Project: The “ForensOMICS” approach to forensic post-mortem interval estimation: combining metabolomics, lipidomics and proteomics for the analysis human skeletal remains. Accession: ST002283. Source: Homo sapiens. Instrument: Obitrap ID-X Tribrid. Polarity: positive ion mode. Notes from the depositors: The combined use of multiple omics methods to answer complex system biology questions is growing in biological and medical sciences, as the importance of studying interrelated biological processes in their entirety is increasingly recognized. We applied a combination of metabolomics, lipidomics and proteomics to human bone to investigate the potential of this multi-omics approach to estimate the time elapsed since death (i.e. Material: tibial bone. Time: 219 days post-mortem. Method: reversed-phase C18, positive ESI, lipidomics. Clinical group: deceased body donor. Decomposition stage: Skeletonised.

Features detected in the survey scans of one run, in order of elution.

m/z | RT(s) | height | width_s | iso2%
363.3385 | 147 | 2.7e5 | 8 | -
704.5447 | 147 | 2.5e5 | 23 | -
649.4497 | 147 | 2.4e5 | 8 | -
854.5770 | 147 | 2.4e5 | 5 | -
708.4907 | 147 | 2.4e5 | 18 | -
805.5752 | 147 | 2.2e5 | 4 | -
686.5412 | 147 | 2.1e5 | 4 | -
558.4494 | 147 | 2.1e5 | 13 | -
899.1056 | 147 | 2.1e5 | 3 | -
402.3594 | 147 | 2.0e5 | 6 | -
581.5630 | 147 | 1.8e5 | 5 | -
509.7003 | 148 | 5.2e5 | 6 | -
352.3222 | 148 | 2.4e5 | 5 | -
609.2715 | 148 | 3.6e5 | 6 | -
946.1544 | 148 | 2.6e5 | 12 | -
358.3116 | 148 | 2.1e5 | 5 | -
514.3753 | 148 | 2.0e5 | 7 | -
554.7295 | 148 | 1.9e5 | 8 | -
876.5898 | 148 | 1.8e5 | 8 | -
372.3485 | 149 | 3.9e5 | 5 | -
411.3750 | 149 | 2.8e5 | 5 | -
360.3637 | 149 | 2.0e5 | 4 | -
406.3486 | 150 | 5.5e5 | 6 | -
371.3438 | 150 | 3.4e5 | 6 | -
548.4281 | 150 | 3.2e5 | 2 | -
519.4064 | 150 | 2.8e5 | 7 | -
519.7131 | 150 | 2.2e5 | 12 | -
448.8408 | 150 | 2.1e5 | 7 | -
627.4670 | 150 | 2.0e5 | 14 | -
506.3950 | 150 | 1.9e5 | 10 | -
495.0251 | 151 | 2.7e5 | 5 | -
810.5518 | 151 | 1.9e5 | 7 | -
690.9984 | 151 | 5.5e5 | 10 | -
520.4012 | 151 | 1.9e5 | 4 | -
399.3387 | 153 | 5.7e5 | 7 | -
437.3907 | 153 | 2.1e5 | 9 | -
471.3962 | 153 | 2.0e5 | 8 | -
695.4835 | 153 | 3.0e5 | 9 | -
710.1593 | 153 | 2.4e5 | 6 | -
485.4121 | 153 | 2.3e5 | 7 | -
